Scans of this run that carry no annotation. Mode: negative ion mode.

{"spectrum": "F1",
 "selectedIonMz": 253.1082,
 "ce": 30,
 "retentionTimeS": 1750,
 "ions": [[53.917, 28], [55.051, 26], [116.917, 27], [127.977, 31], [131.135, 28], [209.155, 100]]}

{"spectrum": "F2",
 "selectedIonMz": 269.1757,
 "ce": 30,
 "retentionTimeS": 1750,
 "ions": [[176.919, 59], [269.179, 100]]}

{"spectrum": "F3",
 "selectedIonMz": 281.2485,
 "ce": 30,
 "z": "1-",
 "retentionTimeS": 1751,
 "ions": [[281.141, 1], [281.183, 1], [281.249, 100], [281.330, 1]]}

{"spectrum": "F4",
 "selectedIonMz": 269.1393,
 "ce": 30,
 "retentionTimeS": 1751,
 "ions": [[269.138, 13], [269.178, 24], [269.213, 100], [269.250, 92]]}

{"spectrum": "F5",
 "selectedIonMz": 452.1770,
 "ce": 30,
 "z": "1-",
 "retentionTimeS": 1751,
 "ions": [[56.828, 21], [61.988, 100], [132.755, 21], [248.689, 18]]}

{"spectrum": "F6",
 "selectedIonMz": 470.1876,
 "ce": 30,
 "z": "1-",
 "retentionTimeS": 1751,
 "ions": [[61.988, 100], [94.276, 30], [170.712, 26], [196.377, 27], [307.113, 29]]}

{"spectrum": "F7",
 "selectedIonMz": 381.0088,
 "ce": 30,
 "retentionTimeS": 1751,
 "ions": [[61.988, 30], [124.122, 13], [128.948, 16], [182.891, 13], [201.810, 13], [217.003, 100], [292.839, 16]]}

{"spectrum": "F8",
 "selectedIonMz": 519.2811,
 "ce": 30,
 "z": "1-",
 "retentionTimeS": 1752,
 "ions": [[59.014, 100], [88.931, 51], [100.934, 75], [170.000, 52], [493.001, 58]]}

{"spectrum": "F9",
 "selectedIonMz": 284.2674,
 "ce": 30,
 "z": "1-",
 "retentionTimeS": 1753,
 "ions": [[50.973, 9], [59.014, 12], [87.009, 10], [116.128, 8], [284.268, 100]]}

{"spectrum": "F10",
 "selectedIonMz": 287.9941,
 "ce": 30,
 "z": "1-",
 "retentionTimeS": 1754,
 "ions": [[59.014, 100], [69.790, 8], [76.819, 9], [107.247, 8], [124.360, 9], [168.453, 8], [227.974, 12], [262.572, 9]]}

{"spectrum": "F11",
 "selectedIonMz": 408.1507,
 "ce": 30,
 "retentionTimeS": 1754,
 "ions": [[61.988, 100], [125.621, 22], [150.628, 26]]}

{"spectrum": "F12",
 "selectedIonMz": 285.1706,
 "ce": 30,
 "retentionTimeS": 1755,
 "ions": [[59.014, 100], [285.171, 69]]}

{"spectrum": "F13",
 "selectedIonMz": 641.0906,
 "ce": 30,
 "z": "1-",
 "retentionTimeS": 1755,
 "ions": [[94.997, 100], [100.933, 100], [164.827, 72], [296.171, 79]]}

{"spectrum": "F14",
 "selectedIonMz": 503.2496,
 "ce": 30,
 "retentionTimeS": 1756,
 "ions": [[59.014, 74], [109.112, 63], [112.951, 62], [112.986, 100], [158.976, 79], [218.218, 65], [293.188, 56], [299.240, 55]]}

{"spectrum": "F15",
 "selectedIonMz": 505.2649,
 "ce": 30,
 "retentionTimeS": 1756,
 "ions": [[61.988, 100], [69.351, 50], [71.226, 46], [71.700, 47], [76.354, 52], [103.796, 43], [184.532, 52], [387.842, 52], [407.356, 50]]}

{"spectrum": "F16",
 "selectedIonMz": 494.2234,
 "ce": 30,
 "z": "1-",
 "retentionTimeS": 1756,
 "ions": [[61.988, 100], [191.134, 17], [317.383, 17], [454.731, 18]]}

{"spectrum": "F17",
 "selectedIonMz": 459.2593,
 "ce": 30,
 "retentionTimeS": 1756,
 "ions": [[59.014, 100], [61.988, 38], [120.989, 37], [254.250, 37]]}

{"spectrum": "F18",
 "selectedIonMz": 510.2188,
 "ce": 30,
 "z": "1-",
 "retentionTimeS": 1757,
 "ions": [[61.988, 100], [164.559, 17], [235.365, 15]]}

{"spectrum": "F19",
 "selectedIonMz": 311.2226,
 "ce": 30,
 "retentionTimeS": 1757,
 "ions": [[58.564, 54], [115.726, 55], [137.193, 49], [179.698, 50], [192.027, 55], [311.221, 100]]}

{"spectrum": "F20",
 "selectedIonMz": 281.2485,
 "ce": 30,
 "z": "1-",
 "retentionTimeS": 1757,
 "ions": [[281.183, 1], [281.249, 100], [281.312, 1], [281.331, 1]]}

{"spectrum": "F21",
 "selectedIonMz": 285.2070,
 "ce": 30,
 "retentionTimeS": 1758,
 "ions": [[59.014, 78], [63.003, 47], [95.855, 40], [121.030, 51], [282.128, 42], [285.209, 100]]}

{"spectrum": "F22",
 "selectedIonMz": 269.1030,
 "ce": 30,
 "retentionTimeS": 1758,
 "ions": [[251.164, 100]]}

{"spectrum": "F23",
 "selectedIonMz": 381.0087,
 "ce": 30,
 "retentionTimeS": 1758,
 "ions": [[61.988, 25], [88.957, 15], [165.943, 20], [217.002, 100], [292.905, 15]]}

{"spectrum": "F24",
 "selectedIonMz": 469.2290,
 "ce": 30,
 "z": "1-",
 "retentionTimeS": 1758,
 "ions": [[61.988, 100], [180.193, 21], [180.790, 27], [400.149, 24]]}

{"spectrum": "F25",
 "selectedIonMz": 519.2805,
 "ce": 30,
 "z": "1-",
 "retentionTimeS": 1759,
 "ions": [[59.014, 100], [75.062, 90], [148.037, 81], [158.976, 82]]}

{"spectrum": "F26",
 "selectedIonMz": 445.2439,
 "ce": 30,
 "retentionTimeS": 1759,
 "ions": [[59.014, 100], [79.251, 26], [81.127, 31], [102.752, 27]]}

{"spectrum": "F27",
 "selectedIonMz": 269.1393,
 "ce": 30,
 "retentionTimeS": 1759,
 "ions": [[269.106, 16], [269.179, 22], [269.213, 71], [269.249, 100]]}

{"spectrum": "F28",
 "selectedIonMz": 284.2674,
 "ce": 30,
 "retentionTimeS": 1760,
 "ions": [[59.014, 9], [172.028, 9], [235.117, 10], [264.120, 10], [284.267, 100]]}

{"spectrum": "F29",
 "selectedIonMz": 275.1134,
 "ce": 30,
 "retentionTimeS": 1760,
 "ions": [[59.014, 100], [60.086, 44], [177.060, 50], [236.077, 37]]}

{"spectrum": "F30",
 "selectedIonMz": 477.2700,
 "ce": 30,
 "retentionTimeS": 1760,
 "ions": [[59.014, 100], [61.988, 43], [97.066, 58], [99.045, 37], [203.796, 33], [263.217, 30], [462.323, 34]]}

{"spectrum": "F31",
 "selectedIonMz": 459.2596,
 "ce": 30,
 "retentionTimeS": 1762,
 "ions": [[59.014, 100], [61.988, 84], [97.065, 55], [308.721, 58]]}

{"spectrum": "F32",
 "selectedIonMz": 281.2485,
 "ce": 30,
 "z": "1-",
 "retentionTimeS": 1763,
 "ions": [[281.141, 1], [281.183, 1], [281.249, 100], [281.330, 1]]}

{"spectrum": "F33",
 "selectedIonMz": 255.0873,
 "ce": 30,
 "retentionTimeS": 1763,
 "ions": [[173.045, 100]]}

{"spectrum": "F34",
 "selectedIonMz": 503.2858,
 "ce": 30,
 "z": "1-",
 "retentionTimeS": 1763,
 "ions": [[59.014, 100], [61.988, 48], [87.009, 54], [100.934, 46], [135.918, 40], [375.274, 44], [400.687, 47], [486.732, 39]]}

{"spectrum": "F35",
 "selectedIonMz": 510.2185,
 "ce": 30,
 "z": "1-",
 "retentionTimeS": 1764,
 "ions": [[56.974, 20], [58.960, 17], [61.988, 100], [110.941, 17], [116.844, 17], [353.195, 18]]}

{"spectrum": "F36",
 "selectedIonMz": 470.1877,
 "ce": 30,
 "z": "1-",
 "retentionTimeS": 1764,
 "ions": [[61.988, 100], [96.657, 19]]}

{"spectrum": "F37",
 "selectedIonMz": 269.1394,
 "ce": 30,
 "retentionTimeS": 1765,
 "ions": [[178.959, 100]]}

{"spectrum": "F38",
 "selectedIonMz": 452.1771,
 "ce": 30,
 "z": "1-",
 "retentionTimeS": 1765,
 "ions": [[61.988, 100], [89.935, 18], [132.009, 18], [190.984, 20], [223.827, 20], [431.942, 20]]}

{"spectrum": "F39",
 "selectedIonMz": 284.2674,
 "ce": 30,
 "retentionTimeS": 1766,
 "ions": [[59.014, 11], [63.904, 8], [92.044, 9], [284.268, 100]]}

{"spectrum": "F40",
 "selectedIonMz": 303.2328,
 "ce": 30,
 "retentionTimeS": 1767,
 "ions": [[59.014, 100], [303.233, 40]]}

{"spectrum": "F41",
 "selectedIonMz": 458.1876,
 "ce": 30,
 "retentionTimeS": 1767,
 "ions": [[61.988, 100], [78.901, 31], [85.044, 36], [85.081, 34]]}

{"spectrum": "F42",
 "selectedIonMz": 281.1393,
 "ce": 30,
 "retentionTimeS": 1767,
 "ions": [[199.944, 100], [214.220, 91], [241.097, 95]]}

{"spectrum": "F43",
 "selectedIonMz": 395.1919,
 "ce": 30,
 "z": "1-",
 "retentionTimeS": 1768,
 "ions": [[61.989, 100], [138.384, 58]]}

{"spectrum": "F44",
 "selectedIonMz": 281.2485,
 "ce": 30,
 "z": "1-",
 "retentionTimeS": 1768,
 "ions": [[281.141, 1], [281.183, 1], [281.249, 100], [281.330, 1]]}

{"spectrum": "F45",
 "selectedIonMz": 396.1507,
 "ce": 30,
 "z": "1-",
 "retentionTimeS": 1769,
 "ions": [[50.890, 31], [51.076, 27], [60.920, 35], [61.988, 100], [65.537, 32], [122.210, 32], [158.452, 31], [158.560, 31], [171.337, 31], [189.588, 36]]}

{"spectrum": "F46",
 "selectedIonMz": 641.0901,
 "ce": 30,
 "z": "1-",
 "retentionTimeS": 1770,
 "ions": [[70.386, 86], [77.359, 89], [82.269, 91], [94.997, 100], [118.714, 79], [120.783, 81], [143.643, 81], [158.975, 96]]}

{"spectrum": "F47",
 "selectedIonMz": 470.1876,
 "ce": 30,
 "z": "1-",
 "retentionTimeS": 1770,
 "ions": [[60.497, 21], [61.988, 100], [115.519, 20], [170.913, 18]]}

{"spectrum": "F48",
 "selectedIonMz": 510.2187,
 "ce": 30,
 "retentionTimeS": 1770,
 "ions": [[61.988, 100], [152.151, 19], [200.993, 24], [321.196, 18]]}

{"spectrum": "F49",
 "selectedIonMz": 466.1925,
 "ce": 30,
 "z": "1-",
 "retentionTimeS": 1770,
 "ions": [[61.988, 100], [114.607, 24], [314.555, 23], [379.874, 30]]}

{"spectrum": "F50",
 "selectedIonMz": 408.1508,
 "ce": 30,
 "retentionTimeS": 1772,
 "ions": [[52.905, 24], [61.546, 29], [61.988, 100], [74.287, 24], [109.040, 20]]}

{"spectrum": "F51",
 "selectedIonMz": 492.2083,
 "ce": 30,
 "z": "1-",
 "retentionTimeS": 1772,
 "ions": [[58.497, 37], [59.014, 77], [61.988, 100], [66.616, 39], [77.789, 45], [127.802, 35]]}

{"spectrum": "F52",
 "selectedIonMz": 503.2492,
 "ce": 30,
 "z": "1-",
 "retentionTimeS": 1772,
 "ions": [[59.014, 100], [61.989, 44], [122.998, 46], [191.243, 45], [220.059, 41]]}

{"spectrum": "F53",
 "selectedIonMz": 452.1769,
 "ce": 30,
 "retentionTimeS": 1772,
 "ions": [[61.988, 100], [155.961, 17], [247.031, 15], [442.167, 18]]}

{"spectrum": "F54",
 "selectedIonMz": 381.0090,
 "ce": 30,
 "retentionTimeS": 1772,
 "ions": [[59.014, 11], [61.988, 18], [78.916, 13], [187.873, 13], [217.003, 100], [224.038, 13]]}

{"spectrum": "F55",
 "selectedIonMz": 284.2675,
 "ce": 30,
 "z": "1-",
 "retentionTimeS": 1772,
 "ions": [[59.014, 12], [102.107, 9], [112.852, 9], [141.917, 9], [284.267, 100]]}

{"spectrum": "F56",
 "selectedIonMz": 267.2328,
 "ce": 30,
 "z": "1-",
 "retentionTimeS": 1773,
 "ions": [[166.657, 4], [267.233, 100]]}

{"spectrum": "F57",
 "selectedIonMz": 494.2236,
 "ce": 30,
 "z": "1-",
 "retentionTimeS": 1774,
 "ions": [[55.247, 22], [61.988, 100], [62.431, 22], [64.101, 21], [69.759, 20], [85.894, 19], [106.429, 20], [115.593, 22], [123.277, 23]]}

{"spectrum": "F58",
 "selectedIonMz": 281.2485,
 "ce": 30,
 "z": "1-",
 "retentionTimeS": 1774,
 "ions": [[281.141, 1], [281.183, 1], [281.249, 100], [281.312, 1], [281.331, 1]]}

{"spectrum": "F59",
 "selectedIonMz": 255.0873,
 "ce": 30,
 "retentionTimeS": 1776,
 "ions": [[235.981, 100]]}

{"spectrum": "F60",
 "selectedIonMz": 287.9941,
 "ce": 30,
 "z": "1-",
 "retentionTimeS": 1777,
 "ions": [[55.069, 13], [59.014, 100], [79.976, 12], [227.974, 18]]}

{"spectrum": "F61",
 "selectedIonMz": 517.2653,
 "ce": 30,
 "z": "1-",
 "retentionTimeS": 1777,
 "ions": [[59.014, 75], [61.988, 100], [99.045, 51], [100.934, 61], [262.171, 43]]}

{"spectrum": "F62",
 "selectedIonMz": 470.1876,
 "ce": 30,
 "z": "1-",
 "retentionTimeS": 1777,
 "ions": [[61.988, 100], [129.036, 17], [152.015, 16], [158.203, 17], [226.016, 20]]}

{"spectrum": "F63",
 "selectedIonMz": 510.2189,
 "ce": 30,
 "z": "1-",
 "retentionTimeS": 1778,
 "ions": [[61.988, 100], [96.923, 21], [126.026, 22], [395.916, 20]]}

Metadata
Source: Caenorhabditis elegans
Instrument: Thermo Orbitrap ID-X Tribrid
Study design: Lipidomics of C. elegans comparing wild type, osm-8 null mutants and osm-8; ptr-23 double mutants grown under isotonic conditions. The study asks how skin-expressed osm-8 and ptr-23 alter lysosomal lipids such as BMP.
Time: day 1 adult
Material: whole worms (day 1 adults)
Medium: NGM plates with OP50, 51 mM NaCl
Genotype: wild type
Method: negative mode lipidomics, C18
Data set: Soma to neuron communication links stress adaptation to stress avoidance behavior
